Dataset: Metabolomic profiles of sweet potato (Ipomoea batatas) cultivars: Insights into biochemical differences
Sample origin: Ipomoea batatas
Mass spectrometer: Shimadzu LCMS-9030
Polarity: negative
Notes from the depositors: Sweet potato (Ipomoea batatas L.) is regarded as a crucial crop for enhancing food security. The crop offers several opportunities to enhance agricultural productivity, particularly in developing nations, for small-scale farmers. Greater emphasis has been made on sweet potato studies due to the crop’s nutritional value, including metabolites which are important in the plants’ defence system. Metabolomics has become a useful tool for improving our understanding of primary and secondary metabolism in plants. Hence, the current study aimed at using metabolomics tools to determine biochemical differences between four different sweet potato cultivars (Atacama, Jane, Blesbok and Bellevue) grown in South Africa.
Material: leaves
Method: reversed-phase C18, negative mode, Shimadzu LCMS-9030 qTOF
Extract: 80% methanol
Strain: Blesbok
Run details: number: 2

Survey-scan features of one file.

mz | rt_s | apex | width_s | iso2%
537.388 | 553 | 8.2e2 | 69 | -
712.503 | 554 | 8.3e2 | 14 | -
611.393 | 560 | 1.4e3 | 8 | -
609.394 | 561 | 2.9e3 | 8 | -
961.613 | 565 | 1.2e3 | 10 | -
661.278 | 566 | 2.1e3 | 86 | -
423.310 | 567 | 8.4e2 | 5 | -
962.618 | 568 | 8.1e2 | 8 | -
842.475 | 571 | 9.9e2 | 6 | -
756.529 | 571 | 2.0e3 | 6 | -
746.500 | 572 | 1.1e3 | 5 | -
609.430 | 572 | 9.1e2 | 4 | -
710.523 | 573 | 9.9e2 | 5 | -
413.307 | 574 | 2.2e3 | 6 | -
597.394 | 574 | 2.4e3 | 7 | -
608.427 | 576 | 2.8e3 | 9 | -
599.393 | 576 | 1.0e3 | 8 | -
451.284 | 583 | 1.9e3 | 10 | -
465.305 | 587 | 9.5e2 | 20 | -
832.508 | 588 | 2.3e3 | 19 | -
458.375 | 588 | 1.6e3 | 58 | -
662.281 | 591 | 8.9e2 | 31 | -
549.402 | 591 | 1.6e3 | 97 | -
683.467 | 594 | 3.0e3 | 77 | -
787.616 | 598 | 1.2e3 | 10 | -
684.471 | 598 | 1.7e3 | 24 | -
786.612 | 599 | 2.1e3 | 13 | -
832.618 | 599 | 3.2e3 | 15 | -
311.169 | 599 | 1.2e3 | 21 | -
797.543 | 599 | 1.2e3 | 11 | -
833.622 | 600 | 1.8e3 | 10 | -
439.323 | 600 | 1.6e3 | 5 | -
823.592 | 600 | 1.4e3 | 11 | -
822.589 | 601 | 2.6e3 | 15 | -
824.589 | 601 | 1.4e3 | 13 | -
614.411 | 601 | 1.4e3 | 9 | -
918.565 | 602 | 2.9e3 | 9 | 26
477.299 | 603 | 2.6e3 | 12 | -
675.359 | 603 | 1.1e3 | 7 | -
658.356 | 604 | 8.4e2 | 10 | -
974.555 | 609 | 9.8e2 | 7 | -
935.576 | 609 | 2.1e3 | 6 | -
835.527 | 609 | 1.0e3 | 35 | -
971.553 | 609 | 3.1e3 | 6 | 53
984.589 | 609 | 1.1e3 | 7 | -
936.580 | 610 | 1.5e3 | 5 | -
587.330 | 612 | 1.8e3 | 8 | -
622.308 | 612 | 8.6e2 | 6 | -
586.332 | 613 | 2.9e3 | 9 | -
621.308 | 613 | 9.7e2 | 7 | -
623.306 | 614 | 1.0e3 | 6 | -
834.524 | 614 | 2.7e3 | 61 | -
947.598 | 615 | 1.0e3 | 15 | -
459.349 | 616 | 9.4e2 | 5 | -
446.377 | 617 | 1.7e3 | 8 | -
851.624 | 617 | 1.2e3 | 18 | -
852.620 | 617 | 1.3e3 | 12 | -
861.653 | 618 | 1.9e3 | 16 | -
850.621 | 618 | 2.4e3 | 14 | -
815.647 | 618 | 1.2e3 | 23 | -
550.405 | 618 | 8.7e2 | 42 | -
946.595 | 619 | 1.6e3 | 16 | -
860.649 | 619 | 2.9e3 | 17 | -
812.465 | 620 | 1.7e3 | 13 | -
814.644 | 621 | 2.0e3 | 18 | -
827.535 | 621 | 1.8e3 | 14 | -
809.537 | 621 | 1.1e3 | 13 | -
813.467 | 621 | 1.1e3 | 13 | -
714.544 | 622 | 2.4e3 | 13 | -
761.553 | 622 | 1.5e3 | 13 | -
842.497 | 622 | 1.1e3 | 12 | -
810.516 | 622 | 2.4e3 | 13 | -
816.504 | 622 | 9.4e2 | 13 | -
775.535 | 622 | 2.0e3 | 12 | -
808.536 | 622 | 1.9e3 | 13 | -
759.697 | 624 | 1.0e3 | 1 | -
759.695 | 627 | 9.6e2 | 4 | -
830.475 | 628 | 1.9e3 | 14 | -
776.538 | 628 | 1.2e3 | 10 | -
758.730 | 628 | 1.2e3 | 6 | -
752.520 | 628 | 1.2e3 | 12 | -
415.322 | 631 | 9.0e2 | 9 | -
687.493 | 633 | 1.8e3 | 97 | -
753.471 | 635 | 8.9e2 | 36 | -
809.503 | 636 | 9.5e2 | 6 | -
819.528 | 636 | 3.1e3 | 7 | 17
713.512 | 648 | 1.1e3 | 4 | -
987.629 | 648 | 1.2e3 | 10 | -
311.202 | 649 | 1.6e3 | 86 | -
415.322 | 650 | 1.0e3 | 10 | -
248.961 | 650 | 8.2e2 | 23 | -
441.338 | 651 | 1.6e3 | 7 | -
713.508 | 652 | 8.2e2 | 1 | -
383.354 | 656 | 2.2e3 | 8 | -
784.560 | 657 | 1.4e3 | 8 | -
819.529 | 661 | 1.7e3 | 7 | -
659.467 | 662 | 2.9e3 | 40 | -
660.471 | 662 | 1.4e3 | 29 | -
760.559 | 664 | 1.6e3 | 16 | -
983.598 | 664 | 1.3e3 | 9 | -
